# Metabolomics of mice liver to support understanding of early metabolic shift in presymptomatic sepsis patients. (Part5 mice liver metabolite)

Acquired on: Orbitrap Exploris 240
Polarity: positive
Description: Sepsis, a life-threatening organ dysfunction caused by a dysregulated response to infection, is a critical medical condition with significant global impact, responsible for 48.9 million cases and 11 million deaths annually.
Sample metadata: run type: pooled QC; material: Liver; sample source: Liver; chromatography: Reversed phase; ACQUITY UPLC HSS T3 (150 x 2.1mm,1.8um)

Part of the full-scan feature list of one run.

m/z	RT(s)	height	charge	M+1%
853.475	400	1.2e6	2	107
203.139	400	7.9e5	-	-
294.145	400	5.3e5	-	-
318.202	400	5.0e5	-	-
676.361	400	4.9e5	3	100
585.367	400	4.7e5	-	-
598.991	400	4.7e5	-	-
373.245	400	4.1e5	-	-
665.022	400	3.1e5	-	-
709.075	400	3.0e5	-	-
710.049	400	3.0e5	3	104
607.307	400	3.0e5	-	-
899.968	400	2.9e5	-	-
546.272	400	2.6e5	-	-
553.827	400	2.3e5	2	70
450.237	400	2.2e5	-	-
143.107	400	1.9e5	-	-
604.985	400	1.3e6	3	92
338.205	400	1.0e6	-	-
646.885	400	8.5e5	2	70
577.281	400	6.2e5	2	69
474.245	400	5.3e5	-	-
392.218	400	5.0e5	-	-
431.592	400	4.7e5	-	-
534.311	400	4.5e5	-	-
825.954	400	4.3e5	-	-
669.853	400	4.2e5	2	72
611.360	400	3.0e5	-	-
602.037	400	2.8e5	-	-
346.197	400	2.6e5	-	-
426.603	400	2.6e5	-	-
766.411	400	2.2e5	-	-
803.428	400	1.6e5	-	-
477.618	401	1.1e6	3	70
639.401	401	9.9e5	2	73
463.751	401	8.1e5	2	73
550.284	401	6.6e5	-	-
452.044	401	5.5e5	-	-
601.356	401	3.8e5	2	109
451.844	401	3.6e5	-	-
784.405	401	3.6e5	-	-
455.246	401	3.4e5	-	-
602.833	401	3.4e5	2	78
416.249	401	3.0e5	-	-
223.154	401	2.6e5	-	-
375.203	401	2.4e5	-	-
394.197	401	1.9e5	-	-
600.825	401	1.8e5	-	-
199.126	401	1.6e5	-	-
603.664	401	1.5e5	-	-
662.348	401	1.4e5	-	-
703.905	402	1.3e6	2	81
752.401	402	1.3e6	3	104
469.607	402	9.6e5	3	66
582.809	402	8.7e5	-	-
776.410	402	8.7e5	3	97
811.745	402	8.2e5	3	168
621.321	402	7.9e5	-	-
582.559	402	7.1e5	2	89
375.130	402	7.0e5	-	-
428.204	402	6.2e5	-	-
845.428	402	5.6e5	3	134
609.311	402	4.8e5	-	-
207.057	402	4.1e5	-	-
397.112	402	4.0e5	-	-
468.254	402	3.8e5	3	73
185.128	402	3.3e5	-	-
828.961	402	3.0e5	-	-
702.714	402	2.6e5	3	109
495.773	402	1.9e5	-	-
771.398	402	1.8e5	2	116
366.202	402	1.4e5	-	-
554.811	402	1.3e6	2	63
381.213	402	1.3e6	2	39
354.200	402	1.0e6	-	-
670.851	402	1.0e6	2	60
226.081	402	7.4e5	-	-
643.356	402	7.0e5	2	75
382.177	402	5.8e5	-	-
674.051	402	5.2e5	3	95
701.878	402	5.0e5	2	123
634.573	402	3.2e5	-	-
761.420	402	3.1e5	-	-
647.841	402	2.5e5	-	-
469.289	402	2.4e5	-	-
201.123	402	2.4e5	-	-
609.060	402	2.2e5	-	-
627.343	402	1.6e5	-	-
749.920	402	1.4e5	-	-
275.160	403	1.1e6	-	-
481.295	403	9.3e5	1	32
559.344	403	6.7e5	2	65
605.335	403	5.9e5	2	70
703.429	403	5.3e5	-	-
536.797	403	5.2e5	2	74
493.621	403	4.6e5	3	68
594.877	403	4.5e5	-	-
297.142	403	4.3e5	-	-
412.209	403	3.3e5	-	-
581.327	403	2.0e5	-	-
592.314	403	1.8e5	-	-
781.416	403	1.5e5	-	-
713.385	403	1.3e5	-	-
269.147	404	6.8e5	-	-
275.113	404	6.4e5	-	-
237.123	404	6.4e5	-	-
696.874	404	4.0e5	-	-
723.804	404	3.7e5	-	-
408.249	404	2.7e5	-	-
746.402	404	2.1e5	-	-
73.065	404	1.9e5	-	-
703.610	404	8.0e5	2	52
407.265	404	5.3e5	-	-
357.215	404	5.1e5	-	-
703.358	404	4.9e5	2	132
186.149	404	4.4e5	-	-
937.477	404	4.3e5	3	178
729.373	404	3.3e5	-	-
315.105	404	3.2e5	-	-
730.574	404	3.1e5	3	71
730.405	404	3.1e5	2	71
723.604	404	3.1e5	-	-
696.623	404	2.9e5	-	-
422.582	404	2.9e5	-	-
694.358	404	2.6e5	-	-
928.829	404	2.5e5	-	-
524.830	404	1.6e5	-	-
545.293	404	1.5e5	-	-
525.299	405	1.3e6	2	53
261.145	405	1.0e6	-	-
566.810	405	7.2e5	2	58
309.181	405	6.6e5	-	-
755.897	405	4.9e5	2	69
480.587	405	4.8e5	3	88
206.154	405	4.2e5	-	-
243.170	405	4.2e5	-	-
561.819	405	3.7e5	-	-
648.865	405	3.6e5	-	-
713.423	405	3.6e5	-	-
593.668	405	3.6e5	3	124
123.117	405	2.4e5	-	-
743.397	405	1.9e5	-	-
551.317	405	1.3e5	-	-
588.018	406	1.3e6	3	104
180.102	406	1.3e6	-	-
132.102	406	1.0e6	-	-
710.439	406	9.7e5	2	70
473.961	406	5.6e5	3	83
588.995	406	5.2e5	3	83
245.150	406	4.9e5	-	-
340.260	406	4.8e5	-	-
764.918	406	4.6e5	-	-
490.289	406	4.5e5	-	-
403.236	406	4.3e5	3	58
529.280	406	3.8e5	-	-
380.218	406	1.9e5	-	-
626.354	406	1.5e5	-	-
662.886	406	1.4e5	-	-
519.720	406	1.1e6	2	56
362.208	406	8.5e5	1	21
393.731	406	8.2e5	2	41
86.096	406	8.2e5	-	-
634.682	406	8.0e5	3	96
782.955	406	5.1e5	-	-
309.145	406	4.9e5	-	-
800.096	406	4.7e5	-	-
291.134	406	4.1e5	-	-
800.430	406	3.3e5	-	-
435.272	406	3.1e5	-	-
310.150	406	2.9e5	-	-
580.825	406	2.6e5	-	-
822.108	406	2.0e5	-	-
166.086	406	1.8e5	-	-
293.123	406	1.7e5	-	-
190.086	406	1.5e5	-	-
303.132	407	6.6e5	-	-
472.782	407	5.8e5	-	-
824.500	407	5.2e5	2	107
613.333	407	4.4e5	-	-
782.810	407	4.0e5	-	-
661.136	407	3.9e5	-	-
233.102	407	3.4e5	-	-
783.242	407	3.1e5	-	-
660.634	407	3.0e5	-	-
797.104	407	2.5e5	-	-
796.436	407	2.4e5	-	-
117.091	407	2.1e5	-	-
797.490	407	1.9e5	-	-
718.398	407	1.3e5	-	-
530.330	407	7.8e5	1	38
572.815	407	4.6e5	2	78
193.143	407	4.5e5	-	-
491.956	407	4.1e5	3	77
623.838	407	3.2e5	-	-
652.348	407	3.1e5	-	-
577.642	407	2.5e5	-	-
215.125	407	2.2e5	-	-
744.409	407	2.2e5	-	-
306.145	408	1.2e6	-	-
677.858	408	6.7e5	2	70
423.258	408	5.9e5	-	-
435.228	408	5.9e5	-	-
457.210	408	5.8e5	-	-
617.675	408	3.5e5	3	108
88.021	408	1.9e5	-	-
578.308	408	1.6e5	-	-
352.221	409	1.1e6	-	-
643.661	409	6.9e5	3	100
533.648	409	5.4e5	-	-
565.649	409	5.0e5	-	-
199.144	409	3.3e5	-	-
716.246	409	3.2e5	-	-
835.287	409	2.7e5	-	-
522.305	409	2.6e5	-	-
299.139	409	2.5e5	-	-
488.308	409	2.2e5	-	-
835.119	409	2.2e5	3	153
213.160	409	1.7e5	-	-
594.317	409	1.6e5	-	-
858.460	409	1.2e5	2	125
847.468	409	8.2e5	2	78
681.705	409	7.1e5	3	112
839.474	409	5.7e5	2	94
792.190	409	3.0e5	-	-
836.438	409	2.8e5	-	-
567.314	409	2.0e5	-	-
495.821	410	1.2e6	2	57
696.596	410	9.1e5	-	-
608.386	410	8.3e5	-	-
696.796	410	8.1e5	-	-
188.128	410	6.7e5	-	-
696.997	410	6.1e5	-	-
580.831	410	5.5e5	-	-
498.832	410	5.1e5	-	-
697.197	410	4.5e5	-	-
696.397	410	3.9e5	-	-
580.664	410	3.8e5	-	-
399.697	410	3.3e5	2	44
338.205	410	3.0e5	-	-
773.221	410	2.9e5	-	-
653.969	410	2.9e5	-	-
152.107	410	2.8e5	-	-
652.014	410	2.8e5	-	-
556.805	410	2.6e5	2	77
433.248	410	2.3e5	-	-
107.085	410	2.3e5	-	-
572.338	410	2.2e5	-	-
714.042	410	2.0e5	-	-
202.144	410	1.9e5	-	-
628.349	410	1.7e5	-	-
854.476	411	9.8e5	2	94
290.150	411	8.8e5	-	-
569.986	411	7.5e5	3	119
631.817	411	7.5e5	-	-
714.388	411	5.3e5	-	-
714.902	411	4.3e5	2	86
302.207	411	3.9e5	-	-
715.055	411	3.9e5	-	-
466.292	411	3.9e5	-	-
557.334	411	3.3e5	1	39
153.091	411	2.8e5	-	-
803.732	411	2.7e5	-	-
870.241	411	2.3e5	-	-
865.969	411	2.3e5	-	-
787.080	411	2.2e5	-	-
125.096	411	2.1e5	-	-
317.126	411	2.0e5	-	-
142.123	411	1.8e5	-	-
211.133	411	1.7e5	-	-
795.066	411	1.7e5	-	-
141.091	411	1.5e5	-	-
123.080	411	1.3e5	-	-
673.358	411	1.2e5	-	-
515.737	412	6.2e5	-	-
668.113	412	5.3e5	-	-
387.261	412	4.8e5	-	-
635.168	412	3.5e5	-	-
890.482	412	2.7e5	-	-
793.961	412	2.7e5	-	-
832.459	412	2.5e5	2	69
654.365	412	2.1e5	-	-
623.317	412	9.5e5	2	70
226.141	412	9.4e5	-	-
155.107	412	8.4e5	-	-
488.813	412	6.2e5	-	-
571.356	412	6.0e5	-	-
350.207	412	5.1e5	-	-
472.313	412	4.9e5	-	-
683.382	412	4.7e5	1	55
668.363	412	4.1e5	-	-
173.117	412	4.0e5	-	-
504.787	412	2.9e5	-	-
372.189	412	2.8e5	-	-
521.240	413	5.7e5	-	-
652.412	413	5.6e5	-	-
109.101	413	4.0e5	-	-
781.092	413	3.9e5	-	-
607.568	413	3.7e5	-	-
505.949	413	3.3e5	-	-
326.709	413	3.2e5	-	-
413.276	413	3.1e5	-	-
810.088	413	2.9e5	-	-
806.928	413	2.8e5	-	-
708.066	413	2.4e5	-	-
807.181	413	2.3e5	-	-
768.451	413	1.7e5	-	-
788.912	413	1.7e5	-	-
548.328	413	1.7e5	-	-
758.919	413	1.7e5	-	-
582.659	413	1.3e6	3	107
443.287	413	9.5e5	-	-
594.806	413	9.1e5	2	86
575.354	413	8.0e5	2	62
718.721	413	7.8e5	3	135
571.319	413	5.2e5	-	-
373.245	413	5.2e5	-	-
757.145	413	5.0e5	-	-
756.895	413	4.5e5	1	54
631.995	413	4.5e5	-	-
403.234	413	4.4e5	-	-
564.656	413	3.5e5	-	-
781.208	413	3.2e5	-	-
761.087	413	3.0e5	3	149
571.068	413	2.9e5	-	-
781.435	413	2.7e5	-	-
878.732	413	2.7e5	-	-
878.860	413	2.5e5	-	-
873.487	413	2.5e5	2	134
395.227	413	1.9e5	-	-
741.572	413	1.7e5	-	-
407.229	413	1.7e5	-	-
571.820	413	1.6e5	-	-
695.373	413	1.6e5	-	-
686.379	413	1.4e5	-	-
708.714	414	6.3e5	3	115
316.223	414	5.8e5	-	-
95.085	414	3.5e5	-	-
140.107	414	3.1e5	-	-
848.474	414	2.5e5	-	-
679.382	414	2.5e5	-	-
725.574	414	1.9e5	-	-
354.285	414	1.6e5	-	-
467.709	414	1.5e5	-	-
425.237	414	1.3e5	-	-
696.869	415	6.1e5	2	72
331.163	415	4.6e5	-	-
696.437	415	4.1e5	-	-
348.723	415	3.2e5	-	-
722.928	415	2.7e5	-	-
366.203	415	2.2e5	-	-
84.960	415	2.2e5	-	-
403.255	415	1.9e5	-	-
763.444	415	1.8e5	-	-
848.723	415	1.7e5	-	-
128.107	415	1.3e5	-	-
756.402	415	1.3e5	-	-
146.118	415	1.3e6	-	-
784.753	415	9.3e5	3	130
811.873	415	5.3e5	-	-
812.073	415	3.4e5	-	-
638.369	415	3.3e5	2	83
811.674	415	2.7e5	-	-
72.081	415	2.6e5	-	-
637.029	415	2.3e5	-	-
234.134	415	2.3e5	-	-
786.089	415	2.1e5	-	-
374.229	415	2.0e5	-	-
763.847	415	1.9e5	-	-
670.364	415	1.2e5	-	-
689.712	416	6.7e5	3	78
575.337	416	6.7e5	3	74
364.222	416	6.0e5	-	-
864.101	416	4.3e5	-	-
340.163	416	3.9e5	-	-
665.378	416	3.7e5	3	116
463.726	416	3.6e5	-	-
717.150	416	2.9e5	-	-
548.285	416	2.8e5	-	-
836.468	416	2.0e5	-	-
725.635	416	1.6e5	-	-
539.645	417	1.4e6	3	80
276.181	417	9.9e5	-	-
733.085	417	9.5e5	3	138
540.213	417	7.9e5	-	-
360.213	417	7.1e5	-	-
379.249	417	5.4e5	-	-
586.322	417	5.2e5	-	-
343.165	417	5.2e5	-	-
421.243	417	4.8e5	-	-
227.175	417	4.0e5	-	-
878.980	417	3.9e5	-	-
435.260	417	3.6e5	-	-
526.300	417	3.5e5	2	71
747.807	417	3.2e5	-	-
332.218	417	2.9e5	-	-
734.419	417	2.8e5	-	-
812.423	417	2.7e5	1	67
747.407	417	2.6e5	-	-
656.348	417	2.5e5	-	-
408.250	417	2.3e5	-	-
